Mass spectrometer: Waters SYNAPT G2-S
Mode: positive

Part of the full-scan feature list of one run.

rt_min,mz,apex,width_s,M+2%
3.68,212.919,4.3e2,234,-
3.68,232.926,1.9e2,32,-
3.68,264.977,1.9e2,19,-
3.71,260.918,2.0e2,22,-
3.73,223.944,2.6e2,24,-
3.73,135.943,1.6e2,23,-
3.73,272.267,1.6e2,7,-
3.73,235.871,1.5e2,30,-
3.75,212.934,2.1e2,28,-
3.75,197.921,2.0e2,29,-
3.75,224.919,1.8e2,37,-
3.76,277.921,2.7e2,38,-
3.76,208.956,2.6e2,25,-
3.78,190.946,1.6e2,6,-
3.78,217.860,1.6e2,50,-
3.78,273.927,1.6e2,6,-
3.78,155.975,1.5e2,44,-
3.80,347.820,2.3e2,29,-
3.80,208.133,2.2e2,59,-
3.80,264.912,1.9e2,6,-
3.80,248.940,1.6e2,22,-
3.80,299.063,1.5e2,8,-
3.81,276.909,2.2e2,52,-
3.81,146.975,2.1e2,20,-
3.81,217.018,1.8e2,8,-
3.81,198.908,1.6e2,11,-
3.83,172.991,3.0e2,122,-
3.83,230.957,2.6e2,124,-
3.83,206.978,2.3e2,50,-
3.83,273.888,1.6e2,57,-
3.83,212.936,1.6e2,10,-
3.86,174.989,2.6e2,81,-
3.86,184.939,1.6e2,55,-
3.86,251.922,1.6e2,23,-
3.86,254.869,1.5e2,16,-
3.88,170.963,8.2e2,404,-
3.89,149.961,2.5e2,18,-
3.89,183.095,2.0e2,16,-
3.89,167.019,1.9e2,162,-
3.91,179.916,2.2e2,14,-
3.91,151.923,1.8e2,46,-
3.91,257.247,1.7e2,15,-
3.93,218.869,2.5e2,24,-
3.93,217.955,1.7e2,21,-
3.93,194.959,1.5e2,25,-
3.94,136.931,4.5e2,168,-
3.94,202.964,2.3e2,29,-
3.94,182.981,1.5e2,13,-
3.94,247.892,1.5e2,36,-
3.96,192.139,3.0e2,31,-
3.96,258.898,2.0e2,13,-
3.96,186.967,1.9e2,79,-
3.96,210.113,1.6e2,10,-
3.98,279.865,2.7e2,64,-
3.98,217.020,1.8e2,17,-
4.01,196.136,2.5e2,9,-
4.01,157.018,1.9e2,29,-
4.01,192.927,1.9e2,22,-
4.01,172.943,1.5e2,5,-
4.02,158.017,1.6e2,22,-
4.02,212.935,1.5e2,8,-
4.04,190.943,2.6e2,29,-
4.04,196.133,2.4e2,21,-
4.04,233.099,1.8e2,66,-
4.04,193.001,1.8e2,11,-
4.04,258.936,1.7e2,10,-
4.04,244.936,1.6e2,11,-
4.06,264.911,1.9e2,8,-
4.06,198.912,1.5e2,11,-
4.06,218.106,1.5e2,11,-
4.07,262.983,2.6e2,40,-
4.07,221.162,2.0e2,97,-
4.09,158.978,2.8e2,94,-
4.11,281.101,2.4e2,37,-
4.11,318.052,1.6e2,19,-
4.11,232.911,1.6e2,43,-
4.12,176.988,3.3e2,55,-
4.15,116.965,2.3e2,48,-
4.15,187.008,1.9e2,10,-
4.15,168.998,1.8e2,34,-
4.15,311.889,1.6e2,22,-
4.17,194.907,2.5e2,10,-
4.17,211.093,2.5e2,24,-
4.17,196.956,2.4e2,44,-
4.17,116.969,1.7e2,12,-
4.17,244.094,1.5e2,16,-
4.19,271.263,4.5e2,67,-
4.19,184.935,2.4e2,15,-
4.19,258.889,1.7e2,14,-
4.19,284.894,1.6e2,30,-
4.19,279.868,1.5e2,8,-
4.20,154.995,2.5e2,19,-
4.20,297.875,2.5e2,20,-
4.20,131.086,2.1e2,12,-
4.20,258.901,1.9e2,25,-
4.20,212.936,1.6e2,10,-
4.24,154.942,3.0e2,124,-
4.24,201.017,2.1e2,50,-
4.24,159.946,1.8e2,56,-
4.24,165.007,1.8e2,45,-
4.24,125.108,1.6e2,27,-
4.24,114.949,1.6e2,69,-
4.24,139.051,1.6e2,29,-
4.25,201.887,2.4e2,48,-
4.25,262.862,2.1e2,56,-
4.25,184.939,1.7e2,37,-
4.25,174.933,1.7e2,23,-
4.25,220.905,1.6e2,18,-
4.25,184.957,1.6e2,9,-
4.27,210.972,1.7e2,63,-
4.27,241.954,1.6e2,31,-
4.27,179.912,1.5e2,14,-
4.27,119.087,1.5e2,41,-
4.30,180.975,2.4e2,113,-
4.30,190.964,1.9e2,36,-
4.32,156.042,2.7e3,437,-
4.32,270.917,2.9e2,99,-
4.32,134.974,1.8e2,39,-
4.32,232.885,1.6e2,29,-
4.33,258.149,2.1e2,27,-
4.33,258.947,1.8e2,9,-
4.35,198.917,1.9e2,29,-
4.35,167.917,1.7e2,111,-
4.35,220.113,1.7e2,46,-
4.35,182.980,1.6e2,14,-
4.37,219.897,2.7e2,46,-
4.37,197.151,1.8e2,31,-
4.37,149.907,1.8e2,24,-
4.37,250.159,1.8e2,20,-
4.38,203.004,6.1e2,184,-
4.38,196.956,3.4e2,27,-
4.38,429.242,3.4e2,12,-
4.40,288.924,2.5e2,28,-
4.40,203.939,1.9e2,21,-
4.40,274.897,1.8e2,33,-
4.40,172.953,1.7e2,24,-
4.42,184.993,5.7e2,190,-
4.42,267.896,1.7e2,23,-
4.42,194.937,1.5e2,10,-
4.45,248.940,2.4e2,60,-
4.46,195.121,2.5e2,46,-
4.46,258.896,2.3e2,26,-
4.46,128.986,1.5e2,50,-
4.48,277.919,1.8e2,52,-
4.48,168.991,1.7e2,20,-
4.50,199.008,2.6e2,41,-
4.50,220.934,2.0e2,57,-
4.50,274.128,1.5e2,11,-
4.51,304.899,1.7e2,12,-
4.53,131.951,1.9e2,72,-
4.53,125.107,1.7e2,31,-
4.55,242.927,2.4e2,19,-
4.55,180.961,2.3e2,44,-
4.55,202.873,1.5e2,44,-
4.56,195.949,4.0e2,19,-
4.56,190.946,1.5e2,9,-
4.59,259.909,2.4e2,7,-
4.59,136.988,1.9e2,82,-
4.59,194.999,1.7e2,38,-
4.59,136.922,1.7e2,27,-
4.59,190.995,1.7e2,10,-
4.61,172.943,1.6e2,19,-
4.63,158.017,1.6e2,86,-
4.63,214.965,1.5e2,8,-
4.63,266.911,1.5e2,26,-
4.64,245.186,3.7e2,27,-
4.64,172.993,2.8e2,7,-
4.64,198.919,2.0e2,31,-
4.64,155.975,1.7e2,35,-
4.64,262.862,1.6e2,20,-
4.64,261.130,1.6e2,11,-
4.64,194.925,1.6e2,15,-
4.64,194.962,1.5e2,11,-
4.66,218.961,1.7e2,41,-
4.66,208.133,1.6e2,20,-
4.66,260.918,1.6e2,47,-
4.68,258.901,1.7e2,50,-
4.68,212.948,1.6e2,58,-
4.69,264.899,1.6e2,19,-
4.69,319.086,1.5e2,15,-
4.71,134.942,1.7e3,426,-
4.71,276.904,1.9e2,47,-
4.74,254.868,2.1e2,33,-
4.74,190.945,2.1e2,11,-
4.74,264.873,2.0e2,7,-
4.74,145.966,1.9e2,25,-
4.74,194.997,1.8e2,16,-
4.74,182.980,1.6e2,17,-
4.76,233.074,3.4e2,54,-
4.76,181.084,3.0e2,7,-
4.76,284.895,1.7e2,9,-
4.77,206.154,2.8e2,17,-
4.77,149.961,2.1e2,44,-
4.77,286.892,2.1e2,58,-
4.77,201.887,2.1e2,29,-
4.77,188.948,1.8e2,22,-
4.77,232.957,1.5e2,9,-
4.79,188.974,4.0e2,247,-
4.79,259.911,2.6e2,55,-
4.79,250.962,2.5e2,41,-
4.79,272.266,2.0e2,35,-
4.79,319.876,1.9e2,22,-
4.81,172.991,2.2e2,4,-
4.81,131.085,1.7e2,22,-
4.81,213.160,1.5e2,22,-
4.82,247.115,2.2e2,25,-
4.82,251.923,1.7e2,41,-
4.84,116.965,1.8e2,35,-
4.84,165.008,1.6e2,51,-
4.86,125.027,4.6e2,148,-
4.86,264.871,2.2e2,61,-
4.86,215.089,2.0e2,28,-
4.86,201.073,1.8e2,36,-
4.86,290.889,1.6e2,14,-
4.89,151.033,3.6e2,7,-
4.89,277.880,1.6e2,38,-
4.90,232.927,3.0e2,63,-
4.90,240.888,2.3e2,83,-
4.90,262.896,1.7e2,14,-
4.90,277.921,1.7e2,29,-
4.90,276.909,1.7e2,40,-
4.90,155.155,1.6e2,29,-
4.90,164.969,1.5e2,91,-
4.90,153.952,1.5e2,29,-
4.92,172.989,2.2e2,6,-
4.92,135.942,1.7e2,66,-
4.92,168.997,1.6e2,30,-
4.94,414.269,2.7e2,103,-
4.94,286.894,2.3e2,12,-
4.95,198.958,4.6e2,177,-
4.95,261.128,2.6e2,11,-
4.95,264.978,2.1e2,23,-
4.95,136.986,2.0e2,11,-
4.95,207.031,1.6e2,36,-
4.95,268.922,1.6e2,15,-
4.95,232.885,1.6e2,32,-
4.97,224.914,1.8e2,23,-
4.99,260.916,1.7e2,12,-
4.99,242.925,1.6e2,15,-
5.00,219.938,2.7e2,9,-
5.00,304.902,1.7e2,48,-
5.00,223.094,1.6e2,12,-
5.00,235.168,1.6e2,49,-
5.03,219.055,4.5e2,91,-
5.03,258.951,3.1e2,36,-
5.03,298.880,2.2e2,41,-
5.03,105.935,1.8e2,17,-
5.03,211.095,1.7e2,23,-
5.05,429.238,4.3e2,169,-
5.05,282.905,2.2e2,21,-
5.05,144.081,1.9e2,47,-
5.05,172.952,1.8e2,36,-
5.05,136.922,1.6e2,13,-
5.05,173.005,1.5e2,161,-
5.07,190.996,2.6e2,29,-
5.07,194.999,1.9e2,19,-
5.07,284.894,1.7e2,14,-
5.08,224.919,2.5e2,25,-
5.08,214.967,1.6e2,32,-
5.08,185.030,1.6e2,10,-
5.08,125.108,1.5e2,6,-
5.08,254.871,1.5e2,14,-
5.10,270.918,2.4e2,24,-
5.10,161.011,1.8e2,88,-
5.12,144.997,3.1e2,147,-
5.12,213.001,2.6e2,12,-
5.12,183.096,2.4e2,22,-
5.12,262.985,2.2e2,12,-
5.12,241.954,1.9e2,68,-
5.13,192.941,2.9e2,13,-
5.13,205.933,2.8e2,13,-
5.13,166.959,2.2e2,11,-
5.13,210.951,2.2e2,14,-
5.13,214.996,1.7e2,7,-
5.13,274.898,1.6e2,32,-
5.15,261.908,4.1e2,27,-
5.15,212.951,1.7e2,26,-
5.18,267.895,2.0e2,69,-
5.18,163.977,1.8e2,19,-
5.18,172.985,1.8e2,20,-
5.18,208.912,1.6e2,10,-
5.20,190.942,2.1e2,8,-
5.20,172.153,2.0e2,44,-
5.20,262.863,2.0e2,29,-
5.20,169.011,1.8e2,85,-
5.20,194.925,1.7e2,11,-
5.20,203.090,1.5e2,24,-
5.21,277.125,2.1e2,55,-
5.21,144.959,1.8e2,16,-
5.23,271.263,5.9e2,109,-
5.23,230.930,3.4e2,57,-
5.23,429.242,2.8e2,7,-
5.23,194.908,2.7e2,53,-
5.23,187.094,2.4e2,38,-
5.23,264.913,1.7e2,15,-
5.23,242.923,1.7e2,14,-
5.25,195.037,1.8e2,8,-
5.25,191.973,1.7e2,10,-
5.25,219.027,1.6e2,22,-
5.25,194.962,1.5e2,21,-
5.26,157.084,9.7e2,58,-
5.26,267.129,2.8e2,17,-
5.26,152.930,1.9e2,101,-
5.28,152.953,1.2e3,398,-
5.28,166.946,2.1e2,43,-
5.28,178.948,1.8e2,53,-
5.28,116.965,1.8e2,16,-
5.28,128.964,1.6e2,8,-
5.28,248.941,1.6e2,48,-
5.28,277.919,1.5e2,22,-
5.30,217.019,3.1e2,78,-
5.30,246.902,2.7e2,74,-
5.30,195.120,2.5e2,9,-
5.30,213.110,1.6e2,38,-
5.33,205.012,3.6e2,102,-
5.33,202.963,2.8e2,38,-
5.33,347.817,2.0e2,28,-
5.33,159.946,1.8e2,8,-
5.34,195.100,2.4e2,9,-
5.34,141.935,2.2e2,19,-
5.34,224.921,2.1e2,6,-
5.34,131.950,1.8e2,18,-
5.36,217.031,2.8e2,49,-
5.36,249.885,2.2e2,74,-
5.36,159.100,1.9e2,24,-
5.36,149.907,1.8e2,48,-
5.39,233.183,4.4e2,42,-
5.39,262.981,2.4e2,30,-
5.39,188.948,2.0e2,103,-
5.39,174.952,1.9e2,49,-
5.39,260.919,1.8e2,7,-
5.39,194.954,1.7e2,4,-
5.39,297.872,1.7e2,10,-
5.39,284.895,1.6e2,15,-
5.41,195.122,2.3e2,11,-
5.41,244.972,1.6e2,40,-
5.41,263.136,1.5e2,26,-
5.43,130.159,7.4e2,18,-
5.43,272.915,2.2e2,9,-
5.43,210.950,1.9e2,28,-
5.43,135.942,1.8e2,34,-
5.43,142.984,1.6e2,25,-
5.44,158.097,9.0e2,31,-
5.44,203.016,5.7e2,220,-
5.44,258.898,2.2e2,25,-
5.44,155.975,1.7e2,24,-
5.44,391.283,1.7e2,83,-
5.44,227.089,1.7e2,22,-
5.47,267.129,5.4e2,41,-
5.47,275.111,2.2e2,10,-
5.47,281.911,1.6e2,46,-
5.49,162.937,5.1e2,235,-
5.49,277.102,4.9e2,19,-
5.49,184.936,1.8e2,5,-
5.49,282.906,1.8e2,36,-
5.49,194.925,1.7e2,17,-
5.51,323.101,2.1e2,18,-
5.51,282.908,2.0e2,7,-
5.51,136.922,1.8e2,52,-
5.52,209.078,1.7e2,24,-
5.52,237.907,1.6e2,36,-
5.54,159.013,1.1e3,234,-
5.54,275.109,3.0e2,24,-
5.54,193.930,2.7e2,88,-
5.54,239.149,2.0e2,20,-
5.54,232.889,1.9e2,11,-
5.54,190.949,1.9e2,13,-
5.56,365.105,2.9e2,39,-
5.56,157.018,2.1e2,27,-
5.56,197.922,1.9e2,21,-
5.56,191.972,1.6e2,18,-
5.57,195.036,2.2e2,29,-
5.57,193.002,1.7e2,28,-
5.57,188.921,1.6e2,28,-
5.59,281.051,3.5e2,118,-
5.59,245.099,3.2e2,27,-
5.59,114.091,2.5e2,17,-
5.62,262.983,2.9e2,15,-
5.62,327.861,2.5e2,37,-
5.62,311.127,2.4e2,27,-
5.62,235.169,1.7e2,61,-
5.62,248.864,1.6e2,9,-
5.62,181.083,1.5e2,12,-
5.64,116.971,3.8e2,37,-
5.64,224.918,2.3e2,28,-
5.64,232.885,1.8e2,6,-
5.64,263.903,1.8e2,7,-
5.64,189.018,1.6e2,28,-
5.65,187.002,4.7e2,133,-
5.65,203.006,3.5e2,8,-
5.65,296.844,1.6e2,26,-
5.67,215.089,1.9e2,50,-
5.67,144.081,1.6e2,8,-
5.69,228.178,1.1e3,47,-
5.69,327.100,1.6e2,32,-
5.70,259.909,2.3e2,85,-
5.70,304.903,1.9e2,9,-
5.70,284.892,1.7e2,56,-
5.72,209.165,1.1e3,44,-
5.72,236.878,1.5e2,17,-
